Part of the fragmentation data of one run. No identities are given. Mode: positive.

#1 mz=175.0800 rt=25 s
**dominant (over 70%)** 116.0706, 130.0968
**minor (10 to 30%)** 112.0871, 158.0930
**trace (up to 10%)** 113.0726, 114.0996, 115.0874, 117.0734, 117.9361, 131.0998, 141.0697, 157.1093, 159.0927

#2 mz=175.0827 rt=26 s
**dominant (over 70%)** 116.0706
**major (30 to 70%)** 130.0991
**minor (10 to 30%)** 112.0871, 158.0930
**trace (up to 10%)** 113.0683, 113.9620, 114.1084, 115.0896, 117.0756, 117.9384, 131.1022, 141.0721, 157.1118

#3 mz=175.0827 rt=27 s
**dominant (over 70%)** 116.0706, 130.0968
**minor (10 to 30%)** 112.0893, 117.9361, 158.0930
**trace (up to 10%)** 100.0684, 106.9933, 112.9595, 113.0726, 113.9620, 114.1084, 115.0874, 116.9783, 120.9479, 131.0952, 132.0997, 133.9212, 138.9683, 140.9604, 149.0253, 157.1118, 159.0901

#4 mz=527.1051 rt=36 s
**dominant (over 70%)** 365.1064
**minor (10 to 30%)** 347.0935
**trace (up to 10%)** 185.0419, 203.0546, 348.1005, 366.1118, 367.1186

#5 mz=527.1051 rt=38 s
**dominant (over 70%)** 365.1064
**minor (10 to 30%)** 347.0973
**trace (up to 10%)** 185.0419, 203.0517, 250.9385, 348.1005, 364.9579, 366.1040, 367.1147, 425.9103

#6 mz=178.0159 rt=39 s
**dominant (over 70%)** 119.0474, 123.0450, 136.0773
**major (30 to 70%)** 107.0483, 113.9642, 120.0093, 126.9748, 137.0144
**minor (10 to 30%)** 102.9791, 109.0346, 111.9723, 112.9682, 116.9738, 118.0517, 138.9659, 139.9856, 147.0413
**trace (up to 10%)** 109.9744, 115.0106, 138.0221, 140.9944, 149.0277

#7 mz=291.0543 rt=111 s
**dominant (over 70%)** 145.0313
**minor (10 to 30%)** 147.0488, 162.0585
**trace (up to 10%)** 104.9986, 116.0529, 130.0501, 146.0358, 170.0809, 182.0677, 274.0736

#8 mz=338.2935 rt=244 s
**dominant (over 70%)** 109.1008, 111.1167, 114.0887, 121.1010, 135.1172, 149.1352, 303.3060, 321.3171
**major (30 to 70%)** 100.0766, 107.0865, 123.1176, 125.0960, 128.1069, 139.1131, 163.1490
**minor (10 to 30%)** 137.1342, 142.1238, 156.1363, 170.1556, 177.1652, 304.3116, 322.3191

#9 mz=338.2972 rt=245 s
**dominant (over 70%)** 111.1167, 135.1172, 303.3060, 321.3171
**major (30 to 70%)** 100.0766, 107.0865, 109.1029, 114.0909, 121.1010, 149.1352
**minor (10 to 30%)** 123.1199, 125.0960, 128.1069, 137.1342, 139.1131, 142.1238, 153.1292, 163.1464, 177.1652, 226.2158, 304.3044, 322.3191

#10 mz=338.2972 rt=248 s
**dominant (over 70%)** 121.1010, 135.1148, 321.3134
**major (30 to 70%)** 100.0745, 107.0865, 109.1008, 111.1124, 114.0909, 123.1131, 125.0982, 128.1046, 149.1352, 156.1388, 163.1438, 170.1583, 301.0689, 303.3095, 304.3152
**minor (10 to 30%)** 153.1317, 209.1964, 248.2461, 322.3154

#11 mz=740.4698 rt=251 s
**dominant (over 70%)** 599.5076
**major (30 to 70%)** 600.5098
**trace (up to 10%)** 601.5130

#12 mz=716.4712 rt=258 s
**dominant (over 70%)** 575.5072
**major (30 to 70%)** 577.5212
**minor (10 to 30%)** 576.5089
**trace (up to 10%)** 578.5296

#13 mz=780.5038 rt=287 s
**dominant (over 70%)** 184.0746
**trace (up to 10%)** 185.0753

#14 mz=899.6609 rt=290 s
**dominant (over 70%)** 599.5026, 600.5199, 601.5130
**major (30 to 70%)** 262.2013, 619.4681, 621.5067, 657.5392

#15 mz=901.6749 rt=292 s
**dominant (over 70%)** 621.4913, 899.7132

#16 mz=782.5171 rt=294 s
**dominant (over 70%)** 184.0746
**trace (up to 10%)** 185.0780

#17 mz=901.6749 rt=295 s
**dominant (over 70%)** 621.4913, 899.7132

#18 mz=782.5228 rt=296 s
**dominant (over 70%)** 184.0746
**trace (up to 10%)** 184.1801, 185.0780

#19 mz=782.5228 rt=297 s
**dominant (over 70%)** 184.0746
**trace (up to 10%)** 184.1801, 185.0753

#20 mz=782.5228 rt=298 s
**dominant (over 70%)** 184.0746
**trace (up to 10%)** 185.0780

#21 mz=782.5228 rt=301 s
**dominant (over 70%)** 184.0746
**trace (up to 10%)** 185.0780

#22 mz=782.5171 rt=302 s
**dominant (over 70%)** 184.0746
**trace (up to 10%)** 185.0780

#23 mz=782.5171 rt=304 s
**dominant (over 70%)** 184.0746
**trace (up to 10%)** 185.0753

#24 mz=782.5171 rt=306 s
**dominant (over 70%)** 184.0746
**trace (up to 10%)** 185.0808

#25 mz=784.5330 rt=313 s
**dominant (over 70%)** 184.0746
**trace (up to 10%)** 185.0780

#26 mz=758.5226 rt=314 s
**dominant (over 70%)** 184.0746
**trace (up to 10%)** 184.1801, 185.0780

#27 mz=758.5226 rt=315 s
**dominant (over 70%)** 184.0746
**trace (up to 10%)** 184.1829, 185.0780

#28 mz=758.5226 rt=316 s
**dominant (over 70%)** 184.0746
**trace (up to 10%)** 185.0780

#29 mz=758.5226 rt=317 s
**dominant (over 70%)** 184.0746
**trace (up to 10%)** 185.0780

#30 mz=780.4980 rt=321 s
**dominant (over 70%)** 184.0718, 721.4789
**major (30 to 70%)** 597.4905
**minor (10 to 30%)** 146.9793, 598.4861, 722.4575
**trace (up to 10%)** 575.4974, 576.4990, 721.7702, 723.4861

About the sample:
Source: Allium sativum
Acquired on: Xevo G2-S QTof
This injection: material: garlic cloves; latitude and longitude as deposited: 32.88 N, 117.23 W; setting: Batanes, authenticated native cultivar; extract: ethanol (100%)
Data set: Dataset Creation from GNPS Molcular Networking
